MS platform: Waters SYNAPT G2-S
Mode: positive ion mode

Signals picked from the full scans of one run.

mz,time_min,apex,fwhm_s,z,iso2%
848.3872,6.31,3.1e3,21,-,-
828.5501,6.45,4.4e3,37,-,-
780.5513,6.45,3.9e3,24,-,-
807.5717,6.59,9.6e3,37,-,-
811.6021,6.59,3.2e3,25,-,-
291.1572,6.79,3.9e3,17,-,-
426.2500,6.93,5.1e3,17,-,-
448.2634,6.93,3.7e3,17,-,-
213.1464,6.99,1.3e4,12,-,-
492.2870,6.99,3.1e3,34,-,-
249.1468,6.99,3.1e3,13,-,-
433.2579,7.13,9.6e3,17,-,-
455.2713,7.13,8.7e3,17,-,-
477.2835,7.13,7.7e3,17,-,-
411.2450,7.13,7.0e3,17,-,-
499.2968,7.13,6.8e3,17,-,-
521.3109,7.13,5.3e3,17,-,-
565.3366,7.13,3.1e3,17,-,-
543.3239,7.13,3.0e3,25,2,-
261.1101,7.19,2.4e4,16,1,-
167.9938,7.27,7.0e3,17,-,-
506.3053,7.33,1.1e4,25,2,-
440.2664,7.33,1.1e4,12,-,-
572.3442,7.33,6.1e3,17,-,-
484.7937,7.33,5.1e3,12,-,-
616.3701,7.33,3.6e3,17,2,-
813.5149,7.33,3.4e3,25,-,-
288.2902,7.47,7.3e5,12,1,-
244.2639,7.47,1.3e5,17,1,-
535.3250,7.47,1.1e4,29,2,-
557.3386,7.47,1.1e4,12,2,-
257.1753,7.47,8.9e3,21,-,-
513.3122,7.47,8.8e3,12,-,-
579.8537,7.47,6.1e3,12,2,-
645.3920,7.47,4.7e3,21,2,-
261.0130,7.56,3.7e4,21,-,-
310.2718,7.56,2.1e4,12,-,-
286.2747,7.56,9.6e3,16,-,-
139.9883,7.56,5.6e3,147,-,-
100.9572,7.56,3.3e3,116,-,-
302.2691,7.62,1.7e4,17,-,-
304.2848,7.62,1.6e4,17,-,-
167.9940,7.62,1.4e4,17,-,-
630.3864,7.62,1.0e4,12,-,-
652.3989,7.62,8.0e3,12,-,-
271.1881,7.62,7.3e3,17,-,-
674.4120,7.62,6.0e3,16,-,-
609.3737,7.62,3.1e3,21,-,-
542.3325,7.68,1.4e4,12,-,-
586.3591,7.68,1.0e4,12,2,-
549.9945,7.68,3.5e3,29,-,-
498.3074,7.76,6.9e3,17,-,-
681.4083,7.76,3.8e3,21,-,-
396.2395,7.76,3.7e3,16,-,-
557.3378,7.82,7.1e3,17,-,-
601.3612,7.82,3.4e3,34,-,-
316.3211,7.90,2.3e5,17,-,-
447.2705,7.90,1.5e4,24,2,-
469.2864,7.90,1.3e4,17,2,-
513.3123,7.90,9.4e3,17,2,-
491.8015,7.90,5.2e3,17,2,-
586.3594,7.96,2.4e4,17,2,-
425.2607,7.96,1.6e4,21,-,-
403.2473,7.96,1.6e4,22,-,-
630.3849,7.96,1.1e4,17,2,-
608.8737,7.96,1.1e4,17,-,-
652.3977,7.96,9.0e3,17,2,-
359.2216,7.96,4.3e3,21,-,-
605.8940,7.96,3.5e3,29,2,-
498.3076,8.04,5.3e4,12,2,-
520.3205,8.04,4.3e4,16,2,-
542.3335,8.04,2.9e4,16,2,-
564.3460,8.04,2.9e4,16,2,-
681.9214,8.04,1.4e4,24,-,-
703.4329,8.04,1.2e4,12,2,-
506.2971,8.04,9.8e3,38,-,-
476.6180,8.04,9.5e3,21,-,-
461.9424,8.04,9.2e3,29,3,-
725.4461,8.04,7.3e3,30,2,-
517.8420,8.04,7.3e3,21,-,-
491.6266,8.04,6.7e3,30,-,-
550.3234,8.04,6.2e3,30,-,-
528.3097,8.04,5.1e3,17,-,-
584.3508,8.04,4.8e3,33,-,-
599.0258,8.04,3.7e3,33,-,-
711.4221,8.04,3.5e3,17,-,-
615.3804,8.10,5.9e4,12,2,-
454.2817,8.10,5.4e4,26,2,-
476.2946,8.10,4.8e4,21,2,-
637.3929,8.10,4.2e4,17,2,-
659.4063,8.10,2.5e4,17,2,-
612.9022,8.10,1.2e4,12,-,-
539.9887,8.10,1.1e4,25,-,-
634.9166,8.10,1.1e4,26,2,-
626.9078,8.10,7.9e3,21,1,-
554.6665,8.10,7.9e3,16,3,-
656.9291,8.10,6.8e3,21,2,-
645.3813,8.10,6.6e3,16,-,-
432.5920,8.10,6.3e3,21,3,-
569.6753,8.10,5.9e3,30,-,-
